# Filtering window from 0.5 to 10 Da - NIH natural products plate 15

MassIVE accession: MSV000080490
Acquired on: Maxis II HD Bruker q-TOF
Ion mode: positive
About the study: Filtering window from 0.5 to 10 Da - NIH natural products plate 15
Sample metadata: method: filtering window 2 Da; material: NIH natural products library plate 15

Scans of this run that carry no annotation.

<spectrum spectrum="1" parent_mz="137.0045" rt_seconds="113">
<x>79.0222 79.0421 86.0518 95.0078 95.0195 96.0793 97.9953 106.9987 116.0047 116.1225 117.0047 117.9990 119.9984 123.9921 125.0104 128.0174 133.9934 137.0071</x>
<height>195 28 43 104 113 35 71 241 1000 75 154 29 30 31 659 47 62 93</height>
</spectrum>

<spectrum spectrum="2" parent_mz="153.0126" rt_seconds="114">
<x>79.0222 101.0132 107.0517 108.9960 109.0113 110.0181 113.0237 114.0026 118.0168 123.0077 123.9915 124.0066 131.0136 132.0140 139.0121 141.0176 150.9544 153.0111</x>
<height>49 191 34 29 56 100 26 112 91 1000 62 48 57 329 40 156 135 304</height>
</spectrum>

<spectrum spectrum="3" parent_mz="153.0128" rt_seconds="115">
<x>79.0206 92.0067 101.0133 109.0083 109.0624 110.0204 118.0171 123.0084 123.9892 124.0076 125.0040 125.0601 131.0129 132.0120 139.0093 140.9872 141.0155 150.9538</x>
<height>81 55 190 49 26 113 140 1000 51 39 45 32 46 249 73 29 160 80</height>
</spectrum>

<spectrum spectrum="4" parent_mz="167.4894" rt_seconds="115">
<x>78.0141 79.0193 84.9591 90.0537 108.0154 123.9924 124.9946 125.9875 129.0135 134.9555 134.9950 138.0180 139.0165 144.9892 145.9899 147.0043 148.9899 154.9944</x>
<height>194 96 312 109 266 195 129 109 316 156 140 1000 168 331 290 131 105 106</height>
</spectrum>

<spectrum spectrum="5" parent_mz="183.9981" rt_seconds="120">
<x>78.0134 79.0204 114.9865 123.9915 124.9900 141.9597 144.9880 145.9865 150.9500 153.0189 153.9938 154.9932 166.9968 168.9613</x>
<height>27 22 58 330 47 32 1000 97 36 46 122 75 21 87</height>
</spectrum>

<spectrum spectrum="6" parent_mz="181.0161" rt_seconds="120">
<x>84.9593 101.0032 102.0055 102.9989 111.9703 134.9755 136.0421 140.0029 140.9507 141.0143 141.9570 153.0143 159.0067 162.9746 163.0393 163.0802 163.9831 164.0367</x>
<height>87 1000 86 680 34 31 30 24 36 27 29 48 34 263 329 30 28 34</height>
</spectrum>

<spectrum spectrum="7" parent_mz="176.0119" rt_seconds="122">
<x>95.0088 97.9942 106.9994 107.9993 116.0052 117.0034 125.0107 126.0085 137.0023 146.0074 147.0061</x>
<height>45 60 187 21 1000 95 476 39 183 592 75</height>
</spectrum>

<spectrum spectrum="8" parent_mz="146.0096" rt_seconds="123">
<x>78.0126 79.0226 97.9916 104.0112 107.0019 114.9869 116.0049 117.0014 123.0123 123.9914 124.9871 125.0115 126.0036 132.9987 134.9203 135.9216 137.0037 146.0069</x>
<height>62 182 55 37 248 98 972 88 56 1000 114 475 47 64 209 71 92 332</height>
</spectrum>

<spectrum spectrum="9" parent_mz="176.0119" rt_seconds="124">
<x>95.0082 97.9940 106.9996 116.0053 117.0038 125.0109 126.0091 137.0017 146.0073 147.0050</x>
<height>25 61 168 1000 96 417 41 133 461 56</height>
</spectrum>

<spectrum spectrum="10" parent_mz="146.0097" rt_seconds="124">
<x>79.0219 100.1122 105.9809 106.9999 114.9855 115.9752 116.0062 117.0025 122.9926 123.9913 124.9898 125.0101 127.0394 128.0130 128.9468 134.9211 137.0026 146.0082</x>
<height>96 40 79 235 67 47 1000 50 47 729 74 503 78 30 49 91 91 163</height>
</spectrum>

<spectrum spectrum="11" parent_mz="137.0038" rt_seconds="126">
<x>47.9917 77.0001 79.0264 95.0152 97.9925 99.0125 106.9984 109.0251 115.8753 116.0052 117.0026 118.0639 119.0856 120.0468 125.0106 129.0113</x>
<height>24 42 63 56 121 45 133 32 34 1000 144 33 25 106 606 72</height>
</spectrum>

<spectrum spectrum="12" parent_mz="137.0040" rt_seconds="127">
<x>78.0450 79.0222 91.0525 95.0121 104.0141 107.0016 107.0488 108.0166 108.9950 109.0209 116.0053 116.0281 116.9943 118.0061 124.9914 125.0116 128.0152 129.0110</x>
<height>27 116 35 60 32 89 22 22 56 21 1000 32 28 31 34 303 20 24</height>
</spectrum>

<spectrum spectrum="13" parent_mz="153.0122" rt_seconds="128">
<x>79.0191 92.0092 101.0123 107.0487 108.0535 109.0090 110.0186 114.0083 118.0151 123.0085 123.9892 124.0031 131.0209 132.0150 141.0144 150.9503 153.0097</x>
<height>30 25 68 1000 99 30 63 24 56 476 27 70 22 165 66 31 97</height>
</spectrum>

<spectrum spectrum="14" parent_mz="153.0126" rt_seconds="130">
<x>79.0210 92.0090 93.0346 93.0722 101.0128 107.0493 108.0527 109.0126 110.0187 114.0029 123.0077 124.0072 131.0157 132.0137 141.0191 150.9521 153.0095</x>
<height>104 24 29 22 63 1000 115 43 105 40 511 82 57 157 62 21 287</height>
</spectrum>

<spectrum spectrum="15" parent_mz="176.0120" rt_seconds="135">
<x>95.0082 97.9951 106.9992 116.0054 117.0017 125.0106 126.0081 133.0529 137.0017 146.0073 147.0067 161.0471 162.0522</x>
<height>38 71 176 1000 70 404 33 42 195 474 63 462 44</height>
</spectrum>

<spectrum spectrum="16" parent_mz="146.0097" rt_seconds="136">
<x>79.0209 106.9985 107.9965 114.9851 116.0058 117.0037 118.0018 122.0208 123.9918 124.9891 125.0109 126.0089 128.0421 128.9479 134.9217 136.9140 137.0009 146.0079</x>
<height>37 208 37 136 1000 71 58 59 621 103 450 61 35 42 149 30 55 212</height>
</spectrum>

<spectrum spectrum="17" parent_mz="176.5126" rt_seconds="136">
<x>97.9959 106.9999 116.0051 117.0032 125.0106 126.0086 133.0523 137.0020 138.0005 146.0075 147.0054 158.0044 161.0477 162.0509</x>
<height>58 181 1000 75 461 36 30 214 36 927 138 25 741 64</height>
</spectrum>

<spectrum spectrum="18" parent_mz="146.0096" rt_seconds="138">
<x>79.0210 97.9948 98.8662 105.9808 106.9975 107.0157 114.9867 116.0061 117.0070 117.9754 120.0006 122.9922 123.9918 125.0111 126.0129 134.9178 136.9305 137.0020</x>
<height>40 103 38 103 169 58 191 834 149 35 35 64 1000 585 96 169 62 119</height>
</spectrum>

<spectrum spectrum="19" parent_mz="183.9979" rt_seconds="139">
<x>79.0206 113.9617 114.9850 123.0441 123.9919 124.9864 126.0332 133.9976 134.9201 141.9627 144.9879 145.9865 150.9494 153.0173 153.9929 154.9934 166.9948 168.9620</x>
<height>67 25 79 77 380 25 32 25 24 21 1000 103 22 59 105 62 38 67</height>
</spectrum>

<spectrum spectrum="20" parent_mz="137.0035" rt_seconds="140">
<x>79.0223 92.0444 95.0079 97.9976 98.9908 104.0113 106.9974 107.0149 107.0502 114.0190 114.9677 116.0047 117.0022 120.0050 123.0224 125.0096 126.0169 135.0318</x>
<height>58 29 50 106 22 27 40 21 98 28 23 1000 112 28 22 393 26 21</height>
</spectrum>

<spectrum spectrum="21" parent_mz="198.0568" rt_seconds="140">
<x>65.0056 66.0452 78.0503 107.0869 109.1020 119.0542 121.0372 121.0676 135.0918 137.9977 139.0013 147.0104 156.9681 158.0039 162.0995 167.0313 168.0274 174.9712</x>
<height>36 48 42 56 47 75 38 1000 45 46 38 117 72 123 38 44 55 75</height>
</spectrum>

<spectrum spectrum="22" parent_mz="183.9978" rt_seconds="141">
<x>105.9795 114.9835 122.9940 123.0441 123.9911 124.0455 124.9882 134.9183 141.9577 144.9879 145.9868 150.9534 153.0161 153.9950 154.9930 159.9690 166.9946 168.9630</x>
<height>23 46 22 103 311 27 31 30 29 1000 89 30 31 135 25 22 49 85</height>
</spectrum>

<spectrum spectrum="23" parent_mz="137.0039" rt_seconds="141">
<x>79.0223 95.0110 97.9966 98.9908 107.0015 107.0467 108.0167 108.9878 116.0051 116.0444 117.0043 117.9991 124.9894 125.0112 126.0125 128.0131</x>
<height>104 40 45 23 156 33 22 32 1000 21 123 48 30 403 21 33</height>
</spectrum>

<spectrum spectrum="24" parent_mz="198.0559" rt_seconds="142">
<x>72.9367 87.0413 98.8643 111.1170 116.9757 120.8383 121.0698 133.1019 137.0327 138.0196 147.0045 156.9586 163.0361 165.0575 174.9687 175.9675 180.9866 198.0536</x>
<height>30 27 29 33 32 28 832 49 47 42 28 63 48 75 60 32 29 1000</height>
</spectrum>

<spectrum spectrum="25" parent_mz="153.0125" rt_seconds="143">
<x>78.9945 79.0239 101.0135 107.0493 108.0550 109.0116 110.0185 110.0592 111.9946 112.0319 118.0168 123.0086 123.0306 126.0973 132.0121 140.0321 141.0200 150.9507</x>
<height>29 92 143 1000 56 155 172 24 31 34 123 436 45 27 55 24 60 52</height>
</spectrum>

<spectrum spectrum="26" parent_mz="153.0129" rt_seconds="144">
<x>79.0210 84.9600 101.0125 107.0481 108.0146 109.0119 110.0175 113.0214 118.0135 122.9726 123.0079 123.9900 124.0056 131.0129 132.0150 141.0184 149.9503 150.9620</x>
<height>234 92 191 356 152 203 184 94 241 77 1000 89 176 71 198 299 79 143</height>
</spectrum>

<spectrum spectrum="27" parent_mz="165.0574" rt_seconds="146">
<x>105.9800 114.9853 122.9950 123.0429 123.9902 124.0498 124.0904 134.9205 137.0632 143.9893 144.9877 145.9846 147.0472 147.0825 150.9544 151.0384 153.9950 165.0549</x>
<height>70 108 72 648 444 106 49 58 76 88 1000 98 109 114 138 51 114 260</height>
</spectrum>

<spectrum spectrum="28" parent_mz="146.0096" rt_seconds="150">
<x>86.0056 95.0204 97.9945 105.9811 106.9986 114.9854 115.9791 116.0051 117.0050 122.0181 123.9920 124.9951 125.0099 126.0106 128.9511 134.9212 137.0013 146.0072</x>
<height>92 59 71 92 94 254 66 1000 203 70 886 281 298 111 62 107 81 257</height>
</spectrum>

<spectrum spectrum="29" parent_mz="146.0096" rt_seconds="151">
<x>70.9589 79.0280 86.9571 97.9945 99.0501 105.9820 106.9981 114.9863 116.0057 117.0055 119.8570 122.9911 123.9920 124.9911 125.0095 126.0080 134.9200 146.0088</x>
<height>33 39 46 72 33 82 78 158 1000 52 31 37 571 112 371 33 105 244</height>
</spectrum>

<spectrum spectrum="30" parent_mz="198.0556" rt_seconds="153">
<x>116.9993 121.0696 146.0059 148.0378 151.0784 153.0917 156.9585 158.0044 162.9732 163.0387 168.0296 173.9927 174.9728 179.0531 179.1541 180.0398 187.9548 198.0519</x>
<height>22 181 22 23 32 22 28 98 31 32 24 29 31 35 26 54 24 1000</height>
</spectrum>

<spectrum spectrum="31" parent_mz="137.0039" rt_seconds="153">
<x>54.0202 79.0205 91.0535 95.0085 97.9925 107.0024 107.9943 108.1427 109.1020 114.1018 116.0051 117.0040 120.0487 120.0856 125.0120 126.0035 127.0074 129.0181</x>
<height>30 211 60 80 54 91 64 31 34 31 1000 94 76 26 592 25 33 28</height>
</spectrum>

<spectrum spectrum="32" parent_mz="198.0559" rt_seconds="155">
<x>79.0245 83.0578 106.9923 111.0499 116.9746 121.0650 125.0065 133.9529 136.8326 151.0704 156.9726 158.0046 162.9713 175.9745 177.0133 179.0348 183.0240 198.0524</x>
<height>44 45 50 45 84 216 63 47 40 51 39 173 43 84 44 59 74 1000</height>
</spectrum>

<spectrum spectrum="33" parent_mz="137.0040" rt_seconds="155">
<x>77.0071 79.0201 91.0556 97.9937 104.0153 107.0012 108.0208 108.8654 113.9617 114.9741 115.9524 115.9845 116.0047 116.9997 118.0002 120.0410 125.0105 128.0625</x>
<height>42 45 81 42 33 246 32 34 31 29 32 45 1000 126 49 46 466 33</height>
</spectrum>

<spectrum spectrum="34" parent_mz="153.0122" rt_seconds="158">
<x>79.0217 93.0331 101.0143 106.9932 107.0465 110.0184 111.0145 112.0430 118.0193 121.0372 123.0076 124.0053 125.0592 130.0453 132.0156 135.1208 139.0107 141.0183</x>
<height>67 81 145 60 58 133 92 49 115 46 1000 109 62 52 426 85 70 137</height>
</spectrum>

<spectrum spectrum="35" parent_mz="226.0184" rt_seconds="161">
<x>75.0639 79.0216 116.0029 125.9901 146.0067 148.0000 151.0057 157.0154 166.0110 167.0048 167.1417 175.0177 187.0074 196.0122 197.0134 205.0240 209.1498 216.0150</x>
<height>49 63 165 35 126 57 35 68 567 80 39 698 108 1000 135 39 73 48</height>
</spectrum>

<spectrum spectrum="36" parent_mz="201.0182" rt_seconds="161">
<x>86.0998 107.0005 107.0869 115.0529 121.0657 123.0720 124.0674 128.9512 139.1068 141.9527 153.9519 159.0415 160.9605 161.0685 178.1099 178.9651 179.0267 201.0187</x>
<height>120 142 116 112 110 189 138 173 132 164 123 143 188 252 118 173 151 1000</height>
</spectrum>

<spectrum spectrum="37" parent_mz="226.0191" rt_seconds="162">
<x>79.0227 80.0243 116.0053 125.0097 146.0072 147.0030 148.0039 156.9994 166.0112 167.0121 175.0199 178.0311 185.9438 185.9757 187.0137 195.8939 196.0135 197.0166</x>
<height>43 26 97 56 111 71 26 57 348 66 342 37 25 26 91 30 1000 83</height>
</spectrum>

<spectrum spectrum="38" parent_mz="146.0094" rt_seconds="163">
<x>79.0200 97.9961 100.0685 106.9980 114.9871 116.0056 117.0077 118.0013 122.0198 122.9924 123.9923 124.9894 125.0097 132.9964 134.9177 137.0054 138.9961 146.0060</x>
<height>52 75 47 102 100 1000 45 46 49 46 715 117 382 48 71 63 41 243</height>
</spectrum>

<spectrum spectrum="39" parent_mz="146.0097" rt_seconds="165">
<x>62.0179 79.0197 99.9742 104.0457 105.9789 114.9874 115.9280 116.0049 116.9090 117.0065 122.0225 122.9932 123.9913 124.9873 125.0107 134.9240 136.9986 146.0079</x>
<height>66 57 38 39 64 316 51 751 56 67 47 73 1000 216 519 89 81 205</height>
</spectrum>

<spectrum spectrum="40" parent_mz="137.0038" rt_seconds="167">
<x>79.0211 86.0021 90.9814 95.0092 97.9943 99.9921 107.0023 107.9941 115.0082 116.0049 117.0009 117.9991 119.0553 120.0037 123.9923 124.9879 125.0096 126.0169</x>
<height>98 22 26 35 49 31 195 52 27 1000 72 23 28 49 32 47 524 24</height>
</spectrum>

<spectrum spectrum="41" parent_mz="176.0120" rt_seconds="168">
<x>97.9950 106.9997 116.0053 117.0043 125.0104 126.0112 137.0016 137.9992 146.0075 147.0051 158.0042 161.0481</x>
<height>58 149 949 63 373 30 299 28 1000 108 33 40</height>
</spectrum>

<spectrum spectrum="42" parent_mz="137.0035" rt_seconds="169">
<x>56.9429 79.0197 79.0317 81.0698 86.0099 86.9949 88.0177 95.0094 106.9983 108.0143 109.9883 114.9713 116.0055 117.0039 122.0356 125.0093 128.0154 130.0294</x>
<height>26 93 49 27 47 26 24 56 119 32 27 36 1000 100 28 420 26 26</height>
</spectrum>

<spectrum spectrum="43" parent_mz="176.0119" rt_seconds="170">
<x>97.9951 106.9986 116.0051 117.0036 125.0110 126.0098 137.0014 138.0006 146.0075 147.0044 158.0036 161.0471</x>
<height>62 176 1000 86 411 28 280 41 970 143 28 42</height>
</spectrum>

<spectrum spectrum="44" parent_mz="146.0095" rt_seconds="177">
<x>62.0188 79.0235 86.0038 100.1155 104.0418 105.9817 106.9980 114.9853 116.0051 116.9978 117.9172 123.9911 124.9775 125.0087 133.0024 134.9218 135.9963 146.0078</x>
<height>66 129 41 39 38 68 92 182 525 63 41 1000 38 306 91 59 51 337</height>
</spectrum>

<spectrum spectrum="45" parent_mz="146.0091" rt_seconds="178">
<x>79.0234 97.9926 104.0126 107.0023 108.9938 114.9882 116.0053 116.0274 122.0179 122.9941 123.9922 124.9889 125.0109 126.0126 130.0907 134.9223 137.0021 146.0090</x>
<height>64 58 78 89 49 87 1000 29 49 82 867 213 370 30 37 111 111 352</height>
</spectrum>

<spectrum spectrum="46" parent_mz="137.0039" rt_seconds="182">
<x>78.0117 79.0205 92.9334 93.0676 95.0088 96.9622 104.0194 106.9974 108.0145 116.0056 116.9736 117.0038 119.0163 120.0443 124.9688 125.0097 126.0348 129.0024</x>
<height>22 183 33 22 26 30 42 49 31 1000 32 75 30 84 91 511 24 32</height>
</spectrum>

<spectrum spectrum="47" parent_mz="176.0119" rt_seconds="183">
<x>97.9952 106.9987 116.0050 117.0041 125.0099 126.0082 137.0022 138.0011 146.0067 146.0304 147.0054 158.0018 161.0468</x>
<height>60 156 1000 52 476 52 293 42 986 24 116 20 26</height>
</spectrum>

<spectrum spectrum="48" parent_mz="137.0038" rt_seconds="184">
<x>49.9125 79.0217 86.0029 95.0107 106.9995 107.9916 108.0208 110.0592 114.9694 116.0046 117.0059 120.0812 125.0117 126.0058</x>
<height>20 52 38 150 142 35 23 25 27 1000 39 23 336 20</height>
</spectrum>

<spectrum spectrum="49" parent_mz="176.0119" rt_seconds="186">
<x>97.9930 106.9993 116.0052 116.0351 117.0045 125.0103 126.0095 137.0016 137.9995 146.0073 147.0049</x>
<height>31 188 1000 22 71 389 53 225 23 868 135</height>
</spectrum>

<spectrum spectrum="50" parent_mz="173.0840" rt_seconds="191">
<x>81.0704 85.0650 95.0490 109.0647 113.0591 127.0757 137.0596 155.0706 156.0734</x>
<height>45 56 101 285 40 45 262 1000 76</height>
</spectrum>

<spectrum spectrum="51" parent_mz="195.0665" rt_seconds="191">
<x>101.0024 106.9899 107.0478 124.9369 135.0444 135.1208 140.9528 148.0184 150.9964 155.0673 159.0415 163.0362 166.9926 167.0735 177.0535 182.0980 185.9976 195.0625</x>
<height>16 29 20 15 126 23 25 17 16 71 14 26 55 27 93 14 14 1000</height>
</spectrum>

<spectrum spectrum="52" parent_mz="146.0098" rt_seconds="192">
<x>62.0208 94.0199 101.0244 105.9819 106.0218 107.0013 112.0292 114.9867 115.0230 116.0044 122.0210 123.9915 124.0277 124.9902 125.0124 128.0242 133.0339 143.0008</x>
<height>108 137 101 118 79 127 128 349 65 578 125 1000 197 105 172 60 316 88</height>
</spectrum>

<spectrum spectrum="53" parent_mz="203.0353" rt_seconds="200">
<x>84.9647 116.9736 119.0011 125.0948 141.0900 143.0879 144.0741 144.9343 161.0510 162.9746 163.0451 163.1009 169.0904 171.0009 179.9559 180.9843 198.9892 203.0329</x>
<height>67 30 35 32 58 38 29 29 36 263 40 28 60 28 27 71 92 1000</height>
</spectrum>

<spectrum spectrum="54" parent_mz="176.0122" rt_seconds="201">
<x>97.9943 107.0005 116.0058 117.0030 125.0106 126.0112 137.0018 138.0000 146.0074 147.0065 150.9510 158.0069 163.0403 168.9611</x>
<height>60 145 907 87 468 32 235 39 1000 143 20 30 47 21</height>
</spectrum>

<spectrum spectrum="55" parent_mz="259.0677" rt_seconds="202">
<x>79.0219 163.0395 163.0714 164.0436 181.0506 181.0861</x>
<height>254 1000 42 78 268 48</height>
</spectrum>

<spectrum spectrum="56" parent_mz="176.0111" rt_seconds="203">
<x>97.9958 106.9993 116.0053 117.0054 125.0101 126.0091 137.0018 138.0013 146.0075 147.0056 150.9494 161.0476 163.0412 168.9658</x>
<height>40 204 986 71 431 31 303 34 1000 95 35 33 96 28</height>
</spectrum>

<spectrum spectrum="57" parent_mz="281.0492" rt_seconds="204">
<x>79.0210 81.0179 91.0554 101.0033 102.0034 146.0060 149.0288 163.0403 202.0556 203.0318 203.0752 209.0480 211.1079 218.9932 232.0552 255.0252 265.9960 279.1755</x>
<height>40 31 44 839 41 34 33 220 44 1000 31 30 40 55 31 36 38 29</height>
</spectrum>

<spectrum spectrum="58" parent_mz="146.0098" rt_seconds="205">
<x>79.0214 87.9077 106.9985 114.9863 116.0061 116.9091 119.0501 122.0221 122.9938 123.0218 123.9919 124.9953 125.0122 134.9216 135.0133 136.9136 137.0051 146.0074</x>
<height>100 44 35 214 1000 52 350 50 35 63 634 164 318 129 35 46 108 238</height>
</spectrum>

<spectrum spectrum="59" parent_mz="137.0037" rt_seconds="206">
<x>79.0225 97.9953 106.9995 108.0159 108.9941 116.0046 117.0025 117.0193 118.0015 124.9892 125.0110 126.0021 129.0047 134.0128 137.0040</x>
<height>57 49 110 33 20 1000 29 23 45 25 414 55 23 28 71</height>
</spectrum>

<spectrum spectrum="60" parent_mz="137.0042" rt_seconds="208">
<x>44.9765 79.0217 85.8860 86.0031 95.0156 96.9602 97.9951 98.0093 107.0002 108.0167 108.9857 114.9720 116.0045 117.0006 120.0009 120.0334 125.0101 126.0063</x>
<height>31 158 23 52 83 23 64 50 215 48 26 28 1000 40 58 24 704 24</height>
</spectrum>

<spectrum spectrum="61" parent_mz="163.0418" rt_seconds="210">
<x>47.9807 84.9069 84.9578 91.0573 95.0359 106.0403 116.9674 117.0509 120.9782 121.9647 127.0948 133.0287 135.0408 136.0524 137.0252 139.9811 151.0131 163.0388</x>
<height>34 38 188 46 36 36 85 43 48 79 34 79 52 35 54 235 42 1000</height>
</spectrum>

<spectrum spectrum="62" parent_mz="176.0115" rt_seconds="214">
<x>89.0397 95.0073 97.9940 106.9992 107.9954 116.0053 117.0031 117.0342 125.0110 126.0092 137.0017 138.0005 145.0289 146.0073 147.0051 149.0592 159.0439 163.0396</x>
<height>22 20 53 178 23 733 84 25 459 57 279 42 59 1000 110 94 261 39</height>
</spectrum>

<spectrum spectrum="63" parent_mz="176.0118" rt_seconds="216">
<x>97.9946 106.9991 116.0049 117.0038 117.0328 125.0104 126.0067 129.0908 131.0503 137.0013 145.0290 146.0067 147.0054 149.0599 158.0027 159.0446 162.0297 163.0383</x>
<height>86 218 915 94 53 507 31 36 30 323 106 1000 165 127 47 450 39 119</height>
</spectrum>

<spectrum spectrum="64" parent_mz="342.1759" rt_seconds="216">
<x>58.0681 237.0912 265.0849 266.0891 279.1154 282.0899 297.1126 298.1162 299.1284</x>
<height>57 37 382 74 32 76 1000 109 132</height>
</spectrum>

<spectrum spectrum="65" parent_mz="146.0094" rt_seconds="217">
<x>97.9945 99.0620 104.0072 104.0457 105.9819 107.0026 114.9186 114.9868 116.0045 119.0479 122.9948 123.9907 124.9914 125.0126 126.0098 127.0342 129.8254 146.0069</x>
<height>65 31 42 51 84 61 42 146 539 124 101 1000 118 260 33 51 31 134</height>
</spectrum>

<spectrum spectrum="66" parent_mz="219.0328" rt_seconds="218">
<x>89.9437 118.9468 134.9575 139.1067 140.9984 152.9653 157.0149 159.0060 159.0332 163.0601 164.0770 165.0128 178.9445 189.0846 196.9560 201.0380 205.0153 219.0298</x>
<height>15 8 30 8 27 25 8 58 8 15 8 8 120 8 50 10 9 1000</height>
</spectrum>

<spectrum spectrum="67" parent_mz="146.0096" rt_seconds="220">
<x>79.0200 91.0513 104.0083 106.9988 114.9843 115.9734 116.0051 117.0064 118.0077 119.0482 122.0255 122.9945 123.9917 124.9912 125.0083 134.9209 137.0011 146.0089</x>
<height>66 65 55 266 58 63 595 80 51 337 77 154 1000 82 598 146 55 229</height>
</spectrum>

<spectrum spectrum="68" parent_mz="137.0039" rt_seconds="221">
<x>77.9133 79.0222 91.0535 95.0092 97.9947 107.0001 109.0667 115.0018 116.0046 117.0057 118.0013 120.0442 122.0322 125.0092 125.9656 126.0102 134.0196 137.0001</x>
<height>22 134 65 93 55 210 31 32 1000 73 26 25 23 527 20 42 27 28</height>
</spectrum>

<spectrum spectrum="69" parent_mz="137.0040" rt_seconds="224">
<x>79.0263 91.0573 95.0082 97.9967 106.9979 107.9995 115.9717 116.0059 116.0273 116.1066 117.0042 120.0246 122.8395 125.0101 125.0348 129.0073 134.0196 137.0001</x>
<height>23 27 80 119 106 33 31 1000 24 26 51 20 31 280 23 35 32 23</height>
</spectrum>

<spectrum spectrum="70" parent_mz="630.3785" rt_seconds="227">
<x>86.0968 177.0566 183.1502 211.1451 324.2285 325.2306 409.2783</x>
<height>253 22 141 163 1000 104 58</height>
</spectrum>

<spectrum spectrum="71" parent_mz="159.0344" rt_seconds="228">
<x>72.9377 79.0214 80.0247 81.0172 81.0408 82.0204 98.0084 106.9982 113.9630 116.0052 117.0037 125.0116 126.0082 137.0188 141.9548 146.9640 147.0060</x>
<height>30 1000 296 958 23 34 20 70 41 278 145 127 42 21 42 20 129</height>
</spectrum>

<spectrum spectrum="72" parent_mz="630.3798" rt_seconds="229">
<x>86.0967 177.0523 183.1501 199.1439 211.1438 324.2277 325.2279 409.2787</x>
<height>210 39 124 25 122 1000 73 50</height>
</spectrum>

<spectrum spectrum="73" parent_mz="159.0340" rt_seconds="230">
<x>63.9983 72.9368 79.0212 80.0251 81.0173 82.0231 95.1000 97.0641 106.9929 113.9639 116.0055 125.0040 128.9517 129.9517 141.0559 141.9598 147.0042 159.0340</x>
<height>25 21 771 214 1000 51 31 26 52 67 126 53 27 31 58 29 107 90</height>
</spectrum>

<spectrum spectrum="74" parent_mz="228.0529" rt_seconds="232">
<x>91.0552 116.0045 129.0391 134.9786 141.0285 147.0814 150.0341 150.9519 152.9897 159.0405 160.0401 165.0912 168.9633 180.0371 181.0367 189.0399 204.9664 212.9928</x>
<height>29 42 36 188 86 64 442 70 121 1000 76 328 41 436 29 79 42 189</height>
</spectrum>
